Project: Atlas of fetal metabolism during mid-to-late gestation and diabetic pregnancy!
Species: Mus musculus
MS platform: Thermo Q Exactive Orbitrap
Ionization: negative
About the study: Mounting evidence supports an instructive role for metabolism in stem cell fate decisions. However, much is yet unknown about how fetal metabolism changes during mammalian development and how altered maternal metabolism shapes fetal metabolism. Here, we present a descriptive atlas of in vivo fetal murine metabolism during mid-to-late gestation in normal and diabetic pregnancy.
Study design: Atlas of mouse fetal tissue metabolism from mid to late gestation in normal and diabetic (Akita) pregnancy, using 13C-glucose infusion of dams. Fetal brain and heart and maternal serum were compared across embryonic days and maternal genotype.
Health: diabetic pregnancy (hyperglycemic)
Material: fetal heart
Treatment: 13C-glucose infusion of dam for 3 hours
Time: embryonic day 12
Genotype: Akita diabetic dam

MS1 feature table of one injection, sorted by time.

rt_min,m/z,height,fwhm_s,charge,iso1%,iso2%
10.29,139.0387,1.6e4,17,-,-,-
10.35,236.0227,1.3e5,17,-,-,-
10.35,262.9527,1.0e5,20,-,-,-
10.35,228.9203,5.4e4,30,-,-,-
10.35,182.8973,5.0e4,30,-,-,-
10.35,356.3864,3.5e4,24,-,-,-
10.35,182.9466,2.3e4,85,-,-,-
10.35,206.0310,1.3e4,14,-,-,-
10.41,156.0037,1.4e5,21,-,-,-
10.41,165.0392,1.4e5,27,-,-,-
10.41,649.0938,1.1e5,20,-,-,-
10.41,655.1079,9.7e4,21,1,26,-
10.41,353.0037,9.1e4,17,-,-,-
10.41,88.9766,6.1e4,13,-,-,-
10.41,822.2313,5.8e4,17,-,-,-
10.41,753.0816,5.2e4,27,-,-,-
10.41,630.1169,4.7e4,14,-,-,-
10.41,569.5506,4.2e4,21,2,70,-
10.41,112.0138,3.9e4,21,-,-,-
10.41,610.9704,3.8e4,17,3,100,-
10.41,150.9611,3.6e4,20,-,-,-
10.41,671.0754,2.6e4,17,-,-,-
10.41,254.9811,2.3e4,17,-,-,-
10.41,690.0950,2.2e4,14,-,-,-
10.41,234.0037,2.1e4,13,-,-,-
10.41,577.5387,1.8e4,13,-,-,-
10.41,230.9281,1.6e4,17,-,-,-
10.41,122.0233,1.3e4,27,-,-,-
10.41,77.0131,1.3e4,148,-,-,-
10.41,144.0652,1.2e4,327,-,-,-
10.41,231.0501,1.2e4,27,-,-,-
10.46,731.0986,2.2e5,23,1,28,11
10.46,200.9643,2.2e5,20,-,-,-
10.46,588.0734,1.8e5,20,1,24,-
10.46,110.9686,1.5e5,20,-,-,-
10.46,306.0661,1.1e5,20,2,34,-
10.46,209.9749,9.1e4,20,-,-,-
10.46,320.0614,7.3e4,20,1,29,27
10.46,182.9715,7.3e4,294,-,-,-
10.46,88.9895,6.0e4,20,-,-,-
10.46,208.9458,5.7e4,24,-,-,-
10.46,667.0627,5.5e4,20,1,64,65
10.46,747.0670,4.8e4,23,1,35,-
10.46,201.0395,4.7e4,20,-,-,-
10.46,966.2054,4.3e4,14,-,-,-
10.46,300.0753,4.2e4,23,-,-,-
10.46,144.9442,4.1e4,17,-,-,-
10.46,132.9935,3.9e4,17,-,-,-
10.46,465.9807,3.5e4,20,-,-,-
10.46,682.1092,3.5e4,17,-,-,-
10.46,88.9889,3.3e4,20,-,-,-
10.46,281.0509,3.3e4,17,-,-,-
10.46,739.0830,2.5e4,17,-,-,-
10.46,293.5336,2.2e4,14,-,-,-
10.46,275.0876,2.1e4,14,-,-,-
10.46,198.0034,2.1e4,37,-,-,-
10.46,88.9903,2.1e4,13,-,-,-
10.46,651.0941,2.1e4,14,-,-,-
10.46,618.5373,2.0e4,13,-,-,-
10.46,198.0144,1.8e4,27,-,-,-
10.46,142.9795,1.6e4,27,-,-,-
10.46,281.2480,1.2e4,40,-,-,-
10.51,288.9491,2.8e5,23,-,-,-
10.51,186.9638,2.3e5,23,-,-,-
10.51,169.9840,1.4e5,20,-,-,-
10.51,610.1114,1.3e5,17,-,-,-
10.51,270.9385,1.0e5,17,-,-,-
10.51,287.9527,7.9e4,23,-,-,-
10.51,366.9260,6.4e4,20,-,-,-
10.51,246.0612,4.9e4,16,-,-,-
10.51,289.9486,3.7e4,17,-,-,-
10.51,671.1172,3.6e4,13,-,-,-
10.51,244.9518,3.4e4,17,-,-,-
10.51,720.1054,3.2e4,17,2,88,-
10.51,256.9699,3.1e4,16,-,-,-
10.51,348.9151,3.0e4,24,-,-,-
10.51,304.5525,2.9e4,20,-,-,-
10.51,181.0245,2.8e4,60,-,-,-
10.51,769.0898,2.7e4,17,-,-,-
10.51,269.9421,2.7e4,17,-,-,-
10.51,203.0550,2.6e4,30,-,-,-
10.51,184.9369,2.4e4,21,-,-,-
10.51,128.9666,2.1e4,17,-,-,-
10.51,78.7914,1.9e4,20,-,-,-
10.51,920.2022,1.8e4,17,-,-,-
10.51,224.9106,1.7e4,13,-,-,-
10.51,131.0700,1.6e4,338,-,-,-
10.51,90.0264,1.2e4,317,-,-,-
10.51,199.0966,1.1e4,138,-,-,-
10.57,208.9365,1.7e5,20,-,-,-
10.57,261.0722,8.6e4,20,-,-,-
10.57,88.9952,7.1e4,23,-,-,-
10.57,344.0285,3.7e4,13,-,-,-
10.57,96.9464,3.7e4,20,-,-,-
10.57,99.0071,3.5e4,13,-,-,-
10.57,170.9922,3.3e4,20,-,-,-
10.57,554.1212,3.1e4,13,-,-,-
10.57,830.0700,2.9e4,20,-,-,-
10.57,180.9800,2.3e4,30,-,-,-
10.57,233.0659,1.5e4,20,-,-,-
10.57,230.0046,1.4e4,13,-,-,-
10.57,127.0751,1.2e4,121,-,-,-
10.63,267.9520,1.2e5,13,-,-,-
10.63,252.9141,6.3e4,24,-,-,-
10.63,807.0790,6.2e4,13,-,-,-
10.63,88.9772,5.8e4,13,-,-,-
10.63,176.9254,5.8e4,10,-,-,-
10.63,272.9138,5.4e4,24,-,-,-
10.63,247.0565,5.0e4,27,-,-,-
10.63,773.1959,4.3e4,30,-,-,-
10.63,298.9531,4.2e4,13,-,-,-
10.63,282.9525,4.0e4,20,-,-,-
10.63,96.9628,2.9e4,20,-,-,-
10.63,204.9978,2.2e4,13,-,-,-
10.63,187.0964,1.3e4,344,-,-,-
10.68,196.9304,2.0e5,16,-,-,-
10.68,195.9258,1.9e5,16,-,-,-
10.68,308.0473,1.5e5,27,-,-,-
10.68,314.8760,1.3e5,13,-,-,-
10.68,336.8578,1.1e5,16,-,-,-
10.68,232.8827,1.0e5,24,-,-,-
10.68,182.9357,9.7e4,48,-,-,-
10.68,182.9878,8.7e4,51,-,-,-
10.68,218.9042,8.5e4,16,-,-,-
10.68,176.9157,7.3e4,16,-,-,-
10.68,254.9032,6.9e4,24,-,-,-
10.68,97.9580,6.7e4,16,-,-,-
10.68,236.9373,5.8e4,13,-,-,-
10.68,254.8935,5.7e4,13,-,-,-
10.68,406.0138,5.4e4,16,-,-,-
10.68,330.8409,5.0e4,13,-,-,-
10.68,232.8738,4.9e4,16,-,-,-
10.68,336.8676,4.5e4,20,-,-,-
10.68,306.9971,4.2e4,16,-,-,-
10.68,603.9534,4.1e4,20,-,-,-
10.68,330.8506,4.0e4,16,-,-,-
10.68,184.9331,3.2e4,118,-,-,-
10.68,314.8856,2.7e4,20,-,-,-
10.68,352.8320,2.5e4,13,-,-,-
10.68,296.9210,2.2e4,20,-,-,-
10.68,625.9364,2.2e4,23,-,-,-
10.68,218.9125,2.1e4,13,-,-,-
10.68,120.9364,1.9e4,16,-,-,-
10.68,175.9360,1.8e4,16,-,-,-
10.68,128.0703,1.6e4,52,-,-,-
10.68,94.9690,1.4e4,116,-,-,-
10.74,504.9289,2.3e5,27,1,29,14
10.74,251.9611,1.8e5,27,2,21,-
10.74,402.9939,1.0e5,27,1,17,-
10.74,485.9696,1.0e5,23,1,44,-
10.74,580.9263,9.5e4,16,-,-,-
10.74,602.9107,8.5e4,20,-,-,-
10.74,152.9163,8.0e4,27,-,-,-
10.74,238.8908,7.0e4,20,-,-,-
10.74,79.9556,3.8e4,24,-,-,-
10.74,136.9386,3.7e4,20,-,-,-
10.74,136.9512,3.0e4,24,-,-,-
10.74,254.8651,3.0e4,23,-,-,-
10.74,618.8749,2.9e4,13,-,-,-
10.74,218.9433,2.9e4,20,-,-,-
10.74,427.9945,2.9e4,16,-,-,-
10.74,275.0169,2.8e4,27,-,-,-
10.74,700.8793,2.8e4,13,-,-,-
10.74,194.9146,2.7e4,13,-,-,-
10.74,182.9497,2.5e4,80,-,-,-
10.74,254.8557,2.5e4,13,-,-,-
10.74,158.9237,2.2e4,30,-,-,-
10.74,374.8981,2.1e4,13,-,-,-
10.74,180.9415,1.8e4,20,-,-,-
10.74,323.0277,1.8e4,24,-,-,-
10.74,367.2340,1.7e4,17,-,-,-
10.74,358.8494,1.5e4,14,-,-,-
10.74,310.0430,1.5e4,17,-,-,-
10.79,175.0148,2.8e5,17,-,-,-
10.79,442.0159,1.6e5,24,1,17,9
10.79,216.9178,1.5e5,27,-,-,-
10.79,288.9866,1.5e5,17,-,-,-
10.79,130.0213,1.5e5,17,-,-,-
10.79,158.9332,1.1e5,27,-,-,-
10.79,85.0281,8.2e4,27,-,-,-
10.79,176.0182,7.1e4,20,-,-,-
10.79,131.0246,6.3e4,17,-,-,-
10.79,238.9001,5.1e4,27,-,-,-
10.79,487.9765,4.8e4,27,-,-,-
10.79,254.9905,4.7e4,21,-,-,-
10.79,520.9052,4.7e4,27,-,-,-
10.79,624.8903,3.9e4,20,-,-,-
10.79,134.9146,3.9e4,27,-,-,-
10.79,192.9089,3.9e4,23,-,-,-
10.79,282.0284,3.5e4,20,-,-,-
10.79,352.9575,3.3e4,14,-,-,-
10.79,348.9018,3.3e4,20,-,-,-
10.79,314.8953,2.7e4,30,-,-,-
10.79,330.0291,2.6e4,23,-,-,-
10.79,177.0217,2.1e4,17,-,-,-
10.79,260.8726,2.0e4,17,-,-,-
10.79,493.9444,2.0e4,14,-,-,-
10.79,542.9271,1.9e4,14,-,-,-
10.79,176.9317,1.9e4,17,-,-,-
10.79,286.0031,1.7e4,17,-,-,-
10.79,271.9244,1.6e4,14,-,-,-
10.79,429.2340,1.6e4,24,-,-,-
10.79,96.9651,1.4e4,59,-,-,-
10.79,312.8927,1.3e4,31,-,-,-
10.79,352.8418,1.3e4,14,-,-,-
10.79,694.0475,1.2e4,17,-,-,-
10.85,270.9248,1.4e5,23,-,-,-
10.85,504.9430,1.1e5,31,1,18,-
10.85,372.9697,4.6e4,14,-,-,-
10.85,111.0186,3.0e4,41,-,-,-
10.85,224.9056,3.0e4,24,-,-,-
10.85,526.9093,2.9e4,27,-,-,-
10.85,542.8874,2.2e4,24,-,-,-
10.85,158.0081,2.0e4,44,-,-,-
10.85,86.0233,2.0e4,179,-,-,-
10.85,290.9669,1.9e4,14,-,-,-
10.85,232.8924,1.8e4,52,-,-,-
10.85,86.0314,1.8e4,17,-,-,-
10.85,260.8824,1.8e4,14,-,-,-
10.85,336.8771,1.5e4,23,-,-,-
10.85,463.9981,1.3e4,17,-,-,-
10.91,111.0074,2.0e5,24,-,-,-
10.91,294.9927,6.9e4,24,-,-,-
10.91,112.0107,6.5e4,24,-,-,-
10.91,187.0236,5.9e4,21,-,-,-
10.91,189.0394,5.7e4,24,-,-,-
10.91,417.2346,4.5e4,24,-,-,-
10.91,155.0084,3.7e4,24,-,-,-
10.91,526.9257,2.9e4,31,-,-,-
10.91,191.0116,2.7e4,18,-,-,-
10.91,184.9515,2.4e4,97,-,-,-
10.91,137.9392,2.3e4,424,-,-,-
10.91,254.8747,1.9e4,70,-,-,-
10.91,310.9682,1.9e4,14,-,-,-
10.91,293.9967,1.8e4,24,-,-,-
10.91,296.9991,1.7e4,18,-,-,-
10.91,191.0542,1.7e4,18,-,-,-
10.91,224.0192,1.6e4,28,-,-,-
10.91,212.9885,1.5e4,18,-,-,-
10.91,125.0231,1.5e4,18,-,-,-
10.91,190.9821,1.1e4,28,-,-,-
10.96,209.0082,1.4e5,21,-,-,-
10.96,366.0256,1.2e5,21,1,23,-
10.96,195.0324,9.6e4,24,1,21,-
10.96,604.0685,7.3e4,18,1,42,-
10.96,213.0006,4.3e4,46,-,-,-
10.96,262.0564,4.1e4,18,-,-,-
10.96,372.0459,2.8e4,18,-,-,-
10.96,354.0605,2.8e4,18,-,-,-
10.96,369.0356,2.6e4,21,-,-,-
10.96,113.0140,2.6e4,24,-,-,-
10.96,237.0245,2.5e4,14,-,-,-
10.96,606.0752,2.2e4,14,-,-,-
10.96,219.0503,2.2e4,28,-,-,-
10.96,230.9989,2.1e4,25,-,-,-
10.96,189.1237,2.0e4,21,-,-,-
10.96,310.9780,1.7e4,35,-,-,-
10.96,234.9829,1.7e4,39,-,-,-
10.96,388.0075,1.6e4,18,-,-,-
10.96,182.9417,1.6e4,65,-,-,-
10.96,355.2343,1.3e4,21,-,-,-
10.96,184.8935,1.3e4,25,-,-,-
10.96,246.9765,1.2e4,32,-,-,-
11.02,136.0139,5.2e4,24,-,-,-
11.02,254.9124,3.4e4,67,-,-,-
11.02,183.0307,2.4e4,25,-,-,-
11.02,610.0881,2.2e4,14,-,-,-
11.02,607.0785,2.1e4,14,-,-,-
11.08,174.9458,1.4e5,74,-,-,-
11.08,338.9879,8.3e4,53,1,19,-
11.08,216.9274,8.0e4,84,-,-,-
11.08,503.9443,3.2e4,25,-,-,-
11.08,183.0279,3.1e4,72,-,-,-
11.08,251.0407,3.1e4,24,-,-,-
11.08,157.0130,3.0e4,17,-,-,-
11.08,260.8918,2.3e4,56,-,-,-
11.08,345.0078,2.1e4,28,-,-,-
11.08,527.9709,2.1e4,60,-,-,-
11.08,525.9399,1.7e4,28,-,-,-
11.08,220.8988,1.6e4,56,-,-,-
11.08,217.0346,1.5e4,42,-,-,-
11.08,314.9050,1.5e4,39,-,-,-
11.08,579.9525,1.3e4,18,-,-,-
11.08,135.0285,1.2e4,56,-,-,-
11.08,336.8867,1.2e4,28,-,-,-
11.14,131.0812,1.2e5,25,-,-,-
11.14,183.0033,1.2e5,21,-,-,-
11.14,139.0135,1.1e5,18,-,-,-
11.14,205.0343,8.9e4,21,-,-,-
11.14,251.4691,6.2e4,28,2,20,-
11.14,503.9600,5.8e4,28,-,-,-
11.14,252.9237,4.1e4,60,-,-,-
11.14,136.9483,3.4e4,74,-,-,-
11.14,238.9097,2.9e4,63,-,-,-
11.14,198.9169,2.3e4,66,-,-,-
11.14,341.9980,2.1e4,25,-,-,-
11.14,402.0101,1.9e4,32,-,-,-
11.14,264.9748,1.7e4,21,-,-,-
11.14,195.9914,1.7e4,35,-,-,-
11.14,234.9128,1.6e4,21,-,-,-
11.14,244.0456,1.5e4,18,-,-,-
11.14,260.4745,1.5e4,21,-,-,-
11.14,360.9698,1.5e4,46,-,-,-
11.14,205.0499,1.4e4,18,-,-,-
11.14,601.9345,1.3e4,25,-,-,-
11.20,158.9428,1.2e5,71,-,-,-
11.20,304.0780,1.1e5,18,-,-,-
11.20,196.9279,4.1e4,67,-,-,-
11.20,154.9642,3.3e4,21,-,-,-
11.20,203.0185,1.7e4,25,-,-,-
11.20,214.9386,1.4e4,64,-,-,-
11.20,276.8945,1.3e4,35,-,-,-
11.26,139.9976,5.7e4,25,-,-,-
11.26,187.1193,1.5e4,25,-,-,-
11.26,428.0154,1.3e4,70,-,-,-
11.31,182.9910,8.1e4,77,-,-,-
11.31,286.0126,4.7e4,71,-,-,-
11.31,307.9946,2.4e4,64,-,-,-
11.31,191.0489,2.4e4,42,-,-,-
11.31,236.9207,2.2e4,64,-,-,-
11.31,167.9430,1.7e4,70,-,-,-
11.31,134.9241,1.6e4,94,-,-,-
11.31,99.0074,1.3e4,39,-,-,-
11.31,230.9035,1.3e4,50,-,-,-
11.31,171.9590,1.2e4,80,-,-,-
11.38,161.0079,2.8e5,18,-,-,-
11.38,422.0867,1.1e5,18,1,17,-
11.38,136.9608,7.6e4,74,-,-,-
11.38,224.9149,7.3e4,64,-,-,-
11.38,192.9185,7.1e4,71,-,-,-
11.38,182.9562,6.3e4,39,-,-,-
11.38,159.1127,3.5e4,25,-,-,-
11.38,258.8910,3.2e4,64,-,-,-
11.38,180.9511,3.0e4,84,-,-,-
11.38,240.8891,2.1e4,64,-,-,-
11.38,279.0722,1.8e4,18,-,-,-
11.38,444.0686,1.8e4,14,-,-,-
11.38,280.8728,1.6e4,56,-,-,-
11.38,330.0386,1.2e4,53,-,-,-
11.38,284.0480,1.2e4,60,-,-,-
11.38,294.8673,1.2e4,25,-,-,-
11.43,152.9258,7.0e4,74,-,-,-
11.43,464.0967,5.5e4,21,1,31,-
11.43,176.9409,3.8e4,67,-,-,-
11.43,467.1069,2.2e4,18,-,-,-
11.43,256.8897,1.5e4,56,-,-,-
11.43,153.0656,1.2e4,21,-,-,-
11.43,312.9024,1.2e4,53,-,-,-
11.43,266.0377,1.2e4,56,-,-,-
11.49,198.0145,4.4e4,21,-,-,-
11.49,264.9079,2.4e4,57,-,-,-
11.49,116.9816,2.2e4,28,-,-,-
11.49,126.0294,1.8e4,18,-,-,-
11.49,246.9292,1.7e4,57,-,-,-
11.49,189.0032,1.7e4,21,-,-,-
11.49,166.0765,1.2e4,125,-,-,-
11.49,253.0858,1.2e4,270,-,-,-
11.49,347.9869,1.2e4,39,-,-,-
11.49,240.0215,1.1e4,53,-,-,-
11.55,184.9880,2.9e4,81,-,-,-
11.55,174.9168,2.8e4,67,-,-,-
11.55,162.9593,1.7e4,35,-,-,-
11.55,262.9074,1.6e4,60,-,-,-
11.55,156.0289,1.4e4,39,-,-,-
11.55,328.8785,1.4e4,42,-,-,-
11.55,306.8967,1.3e4,53,-,-,-
11.55,312.1714,1.1e4,273,-,-,-
11.55,248.0230,1.1e4,28,-,-,-
11.61,386.0327,3.2e4,21,-,-,-
11.61,182.9814,2.0e4,25,-,-,-
11.61,168.9476,1.2e4,60,-,-,-
11.61,314.8473,1.2e4,21,-,-,-
11.67,129.0180,2.1e5,21,1,6,-
11.67,585.0456,1.8e5,18,1,16,8
11.67,240.8701,1.6e5,25,-,-,-
11.67,601.0083,1.4e5,18,1,27,16
11.67,582.0355,1.3e5,18,1,42,-
11.67,238.8694,1.2e5,25,-,-,-
11.67,237.8705,1.1e5,25,-,-,-
11.67,242.8721,6.3e4,25,-,-,-
11.67,239.8707,6.0e4,25,-,-,-
11.67,622.9901,5.1e4,21,-,-,-
11.67,584.0420,4.7e4,18,-,-,-
11.67,162.8921,4.6e4,25,-,-,-
11.67,289.0094,4.1e4,18,-,-,-
11.67,182.9790,2.8e4,25,-,-,-
11.67,197.0082,2.6e4,25,-,-,-
11.67,607.0283,2.6e4,18,-,-,-
11.67,156.8936,2.3e4,25,-,-,-
11.67,139.0057,2.3e4,284,-,-,-
11.67,604.0184,2.3e4,18,-,-,-
11.67,698.9849,2.0e4,18,-,-,-
11.67,161.8927,2.0e4,28,-,-,-
11.67,164.8941,1.9e4,25,-,-,-
11.67,638.9587,1.3e4,14,-,-,-
11.67,315.8476,1.2e4,25,-,-,-
11.67,202.9419,1.2e4,63,-,-,-
11.73,234.8715,1.1e5,25,-,-,-
11.73,236.8696,5.8e4,25,-,-,-
11.73,159.8927,3.1e4,25,-,-,-
